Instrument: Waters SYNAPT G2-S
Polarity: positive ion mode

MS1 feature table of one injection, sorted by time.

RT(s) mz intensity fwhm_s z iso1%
1440 335.339 2.0e2 9 - -
1440 570.594 1.4e2 23 - -
1440 664.453 1.2e2 19 - -
1441 280.096 3.0e2 7 - -
1441 344.983 2.0e2 21 - -
1441 389.396 1.2e2 12 - -
1442 761.201 2.4e2 15 - -
1442 753.238 2.0e2 12 - -
1442 209.171 1.9e2 19 - -
1442 187.125 1.7e2 45 - -
1442 368.424 1.3e2 14 - -
1442 488.508 1.3e2 17 - -
1443 802.251 1.6e2 12 - -
1444 262.980 3.0e2 25 - -
1444 693.183 2.9e2 6 - -
1444 145.027 2.1e2 20 - -
1444 836.227 1.9e2 4 - -
1444 143.037 1.8e2 20 - -
1444 125.107 1.6e2 8 - -
1444 779.145 1.6e2 37 - -
1445 612.184 2.7e2 24 - -
1445 143.019 1.9e2 16 - -
1446 800.253 3.1e2 20 - -
1446 801.249 2.9e2 9 - -
1446 526.428 2.0e2 38 - -
1447 149.021 1.8e2 10 - -
1447 281.053 1.5e2 10 - -
1447 721.506 1.3e2 9 - -
1448 230.140 4.2e2 9 - -
1448 799.253 3.2e2 8 - -
1448 694.177 2.0e2 17 - -
1448 401.216 2.0e2 15 - -
1448 192.137 1.2e2 8 - -
1449 226.178 3.2e2 15 - -
1449 242.283 2.1e2 6 - -
1449 285.043 1.9e2 10 - -
1450 199.180 2.4e2 13 - -
1450 715.155 2.0e2 14 1 41
1450 284.046 1.5e2 17 - -
1450 286.311 1.2e2 9 - -
1451 693.174 3.6e2 13 - -
1451 149.024 3.3e2 17 - -
1451 212.238 2.6e2 14 - -
1451 802.241 2.4e2 11 1 60
1451 195.122 1.8e2 8 - -
1453 170.129 3.9e2 11 - -
1453 336.191 1.2e2 9 - -
1454 173.079 2.5e2 14 - -
1454 348.326 1.9e2 21 - -
1454 460.476 1.4e2 14 - -
1455 227.004 1.6e2 15 - -
1455 753.215 1.3e2 6 - -
1456 306.302 2.2e2 10 - -
1456 423.199 1.7e2 16 - -
1456 261.132 1.6e2 7 - -
1456 182.998 1.6e2 30 - -
1456 231.123 1.3e2 7 - -
1456 731.134 1.3e2 32 - -
1456 689.486 1.3e2 16 - -
1458 686.207 4.0e2 7 1 54
1458 376.357 1.8e2 11 - -
1458 399.244 1.6e2 15 - -
1458 125.071 1.6e2 9 - -
1458 176.117 1.2e2 7 - -
1459 834.244 3.5e2 26 - -
1459 688.195 2.4e2 23 - -
1459 368.424 1.4e2 4 - -
1460 612.176 2.8e2 13 - -
1460 180.977 2.1e2 10 - -
1460 285.040 1.8e2 7 - -
1460 320.294 1.2e2 7 - -
1461 536.166 2.4e2 30 - -
1461 226.012 2.2e2 8 - -
1461 226.182 2.2e2 11 - -
1461 420.969 1.7e2 31 - -
1461 170.096 1.5e2 11 - -
1461 747.527 1.4e2 14 - -
1462 189.112 1.8e2 12 - -
1462 335.337 1.6e2 7 - -
1462 375.207 1.6e2 9 - -
1462 344.976 1.3e2 13 - -
1462 112.896 1.2e2 43 - -
1463 165.050 2.0e2 19 - -
1463 209.154 2.0e2 15 - -
1463 132.055 1.4e2 22 - -
1463 207.124 1.4e2 12 - -
1463 712.206 1.4e2 16 - -
1463 722.506 1.4e2 12 - -
1464 241.273 2.5e2 11 - -
1464 512.412 1.7e2 30 - -
1464 392.246 1.7e2 17 - -
1464 153.139 1.2e2 24 - -
1465 213.113 2.7e2 30 - -
1466 536.157 2.1e2 12 - -
1466 145.028 1.8e2 11 - -
1466 801.232 1.8e2 17 - -
1466 125.082 1.5e2 21 - -
1466 194.118 1.2e2 12 - -
1467 307.012 2.3e2 9 - -
1467 226.008 2.1e2 10 - -
1467 355.285 1.8e2 11 - -
1467 278.952 1.5e2 9 - -
1467 101.020 1.2e2 8 - -
1469 487.498 2.4e2 9 - -
1469 144.101 1.2e2 13 - -
1470 659.976 1.5e2 25 - -
1470 528.510 1.4e2 10 - -
1471 834.224 2.8e2 8 - -
1471 338.967 2.2e2 9 - -
1471 488.510 1.2e2 7 - -
1472 355.065 1.4e2 31 - -
1474 429.238 1.6e2 11 - -
1474 125.071 1.5e2 9 - -
1475 174.089 1.4e2 24 - -
1475 310.199 1.4e2 10 - -
1475 162.092 1.4e2 13 - -
1475 271.166 1.3e2 6 - -
1475 307.008 1.3e2 6 - -
1476 285.039 2.0e2 13 - -
1476 156.064 1.4e2 9 - -
1476 214.953 1.2e2 11 - -
1477 637.466 2.0e2 6 - -
1477 799.229 1.4e2 6 - -
1477 731.130 1.2e2 10 - -
1478 143.019 1.6e2 6 - -
1478 705.122 1.3e2 8 - -
1478 295.167 1.2e2 10 - -
1478 615.448 1.2e2 12 - -
1479 354.281 3.8e2 7 - -
1479 280.095 3.2e2 5 - -
1479 570.592 1.6e2 13 - -
1479 693.186 1.4e2 19 - -
1479 404.991 1.4e2 20 - -
1479 398.972 1.3e2 13 - -
1479 389.391 1.2e2 6 - -
1479 703.504 1.2e2 6 - -
1480 269.303 1.8e2 4 - -
1481 214.951 1.6e2 14 - -
1482 322.989 3.4e2 16 - -
1482 262.978 2.6e2 10 - -
1482 542.563 1.5e2 8 - -
1482 301.018 1.3e2 16 - -
1483 247.003 2.0e2 6 - -
1483 593.438 1.3e2 6 - -
1485 279.278 1.3e2 11 - -
1486 625.309 1.2e2 12 - -
1488 779.152 1.3e2 13 - -
1489 326.379 2.2e2 7 - -
1489 286.044 1.6e2 6 - -
1489 284.045 1.4e2 4 - -
1490 687.189 2.3e2 7 - -
1490 429.234 1.2e2 10 - -
1491 338.965 2.3e2 14 - -
1491 322.993 2.1e2 7 - -
1492 346.311 2.1e2 10 - -
1492 570.597 1.8e2 9 - -
1494 550.620 3.0e2 15 - -
1494 158.996 1.2e2 7 - -
1495 312.190 1.4e2 8 - -
